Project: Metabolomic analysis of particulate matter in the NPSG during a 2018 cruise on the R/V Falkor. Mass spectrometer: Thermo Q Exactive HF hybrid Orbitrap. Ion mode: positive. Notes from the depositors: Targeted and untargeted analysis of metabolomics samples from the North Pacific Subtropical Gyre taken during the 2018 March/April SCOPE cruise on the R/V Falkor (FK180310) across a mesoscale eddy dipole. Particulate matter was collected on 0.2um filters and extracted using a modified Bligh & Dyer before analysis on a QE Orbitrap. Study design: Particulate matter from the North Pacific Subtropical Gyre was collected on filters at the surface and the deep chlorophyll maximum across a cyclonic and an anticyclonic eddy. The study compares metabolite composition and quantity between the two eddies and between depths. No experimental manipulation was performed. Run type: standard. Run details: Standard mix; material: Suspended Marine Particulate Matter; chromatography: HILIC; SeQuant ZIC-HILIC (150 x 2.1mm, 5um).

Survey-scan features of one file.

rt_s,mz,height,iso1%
5,149.023,3.2e6,-
5,269.211,7.9e5,-
5,199.169,7.1e5,-
5,231.116,5.0e5,-
5,313.143,3.1e5,-
5,197.154,2.1e5,-
6,74.097,2.3e7,5
6,83.061,1.4e7,-
6,85.077,1.3e7,-
6,124.087,1.2e7,-
6,99.092,9.8e6,-
6,110.072,9.2e6,-
6,122.071,8.5e6,-
6,136.087,7.6e6,-
6,137.082,7.3e6,-
6,74.061,7.1e6,-
6,163.098,6.9e6,-
6,108.056,6.3e6,-
6,84.056,5.3e6,-
6,149.082,4.4e6,-
6,113.071,4.1e6,-
6,125.082,3.9e6,-
6,140.082,3.9e6,-
6,109.076,3.7e6,-
6,127.087,3.5e6,-
6,113.108,3.5e6,-
6,128.082,3.4e6,-
6,95.061,3.3e6,-
6,195.124,3.1e6,-
6,141.113,2.9e6,-
6,190.109,2.9e6,-
6,127.062,2.7e6,-
6,75.056,2.7e6,-
6,205.145,2.6e6,-
6,88.076,2.4e6,-
6,99.056,2.4e6,-
6,71.061,2.4e6,-
6,193.108,2.4e6,-
6,180.113,2.1e6,-
6,126.066,2.1e6,-
6,152.082,2.0e6,-
6,125.071,2.0e6,-
6,100.051,1.8e6,-
6,179.093,1.7e6,-
6,114.066,1.7e6,-
6,117.103,1.7e6,-
6,118.123,1.5e6,-
6,69.045,1.5e6,-
6,104.993,1.5e6,-
6,195.088,1.3e6,-
6,72.081,1.3e6,-
6,70.066,1.1e6,-
6,86.061,1.1e6,-
6,111.056,1.1e6,-
6,89.071,1.1e6,-
6,114.092,1.1e6,-
6,102.067,1.0e6,-
6,87.056,1.0e6,-
6,102.092,9.9e5,-
6,135.067,9.2e5,-
6,232.119,9.1e5,-
6,161.082,9.1e5,-
6,217.104,8.3e5,-
6,143.082,8.2e5,-
6,201.114,8.1e5,-
6,173.078,7.9e5,-
6,117.066,7.8e5,-
6,60.045,7.7e5,-
6,111.067,7.7e5,-
6,237.146,7.3e5,-
6,94.066,6.9e5,-
6,223.096,6.6e5,-
6,141.077,6.2e5,-
6,177.055,6.1e5,-
6,98.061,5.9e5,-
6,100.112,5.9e5,-
6,81.045,5.8e5,-
6,123.055,5.5e5,-
6,112.051,5.4e5,-
6,107.061,5.4e5,-
6,279.158,4.2e5,-
6,60.056,4.0e5,-
6,156.077,3.9e5,-
7,274.910,6.0e7,-
7,340.882,3.0e7,4
7,380.875,1.7e7,4
7,446.846,1.2e7,-
7,402.882,8.8e6,4
7,424.865,7.8e6,-
7,486.865,6.5e6,5
7,526.883,6.3e6,-
7,486.839,5.8e6,-
7,570.847,5.7e6,-
7,380.900,5.7e6,-
7,464.883,5.6e6,6
7,548.865,5.5e6,-
7,632.848,5.4e6,-
7,552.811,5.3e6,-
7,716.830,4.7e6,12
7,208.939,4.0e6,-
7,654.830,3.6e6,-
7,508.847,3.5e6,-
7,800.812,3.1e6,-
7,592.829,2.7e6,-
7,610.866,2.5e6,-
7,252.928,2.5e6,-
7,314.903,2.4e6,-
7,676.811,2.4e6,-
7,530.830,2.1e6,-
7,694.848,2.1e6,-
7,614.812,2.0e6,-
7,358.918,1.9e6,-
7,738.812,1.9e6,-
7,592.803,1.8e6,-
7,658.775,1.8e6,-
7,636.793,1.8e6,-
7,88.113,1.7e6,-
7,235.921,1.7e6,-
7,727.821,1.7e6,-
7,822.794,1.6e6,-
7,698.794,1.6e6,-
7,643.838,1.6e6,-
7,758.821,1.4e6,-
7,420.867,1.3e6,-
7,778.830,1.3e6,-
7,685.830,1.2e6,-
7,769.812,1.2e6,-
7,528.855,1.0e6,-
7,720.776,1.0e6,-
7,358.893,9.5e5,-
7,884.794,9.1e5,-
7,782.775,8.5e5,-
7,276.914,8.3e5,-
7,442.901,7.5e5,-
7,116.107,5.0e5,-
7,319.904,4.9e5,-
7,90.092,4.3e5,-
7,170.950,3.5e5,-
7,96.045,2.8e5,-
7,138.055,2.6e5,-
7,211.095,2.6e5,-
7,142.086,1.4e5,-
8,64.016,1.4e6,-
9,269.035,3.1e5,-
9,329.157,1.3e5,-
10,296.046,2.4e6,-
10,294.952,2.6e5,-
10,269.138,1.5e5,-
10,271.115,1.3e5,-
11,272.970,7.7e5,-
11,234.077,1.7e5,-
11,184.889,1.4e5,-
13,61.040,9.3e5,-
17,284.295,1.0e5,-
50,72.081,3.9e5,-
52,310.310,1.4e5,-
53,212.074,1.3e5,-
54,118.065,9.2e5,-
55,283.283,1.8e5,-
59,338.342,2.3e6,24
59,282.279,8.5e5,-
59,113.060,3.7e5,-
59,101.060,3.4e5,-
59,177.127,1.1e5,-
60,285.030,2.1e5,-
60,158.154,1.0e5,-
61,73.077,3.9e5,-
63,223.977,4.0e5,-
63,181.122,3.0e5,-
63,241.003,1.0e5,-
65,283.154,1.3e5,-
67,129.091,1.3e5,-
90,564.142,1.7e5,-
95,432.118,1.2e6,17
95,415.091,1.4e5,-
95,265.056,9.8e4,-
95,437.074,1.5e5,-
95,133.032,1.2e5,-
96,404.207,3.0e5,26
96,387.180,2.9e5,24
105,260.164,7.3e6,17
105,85.077,1.7e5,-
106,155.107,3.4e5,-
106,160.097,1.7e5,-
106,336.326,1.2e5,-
107,180.102,1.3e5,-
112,305.049,3.7e5,-
112,141.091,3.5e5,-
112,123.100,3.4e5,-
112,133.032,2.2e5,-
112,283.067,1.2e5,-
112,327.031,1.2e5,-
112,299.149,1.1e5,-
113,211.133,3.9e5,15
113,300.093,2.0e5,-
113,276.144,1.9e5,-
116,172.133,3.0e5,-
116,123.117,2.6e5,-
118,151.042,7.5e5,-
118,87.045,4.1e5,-
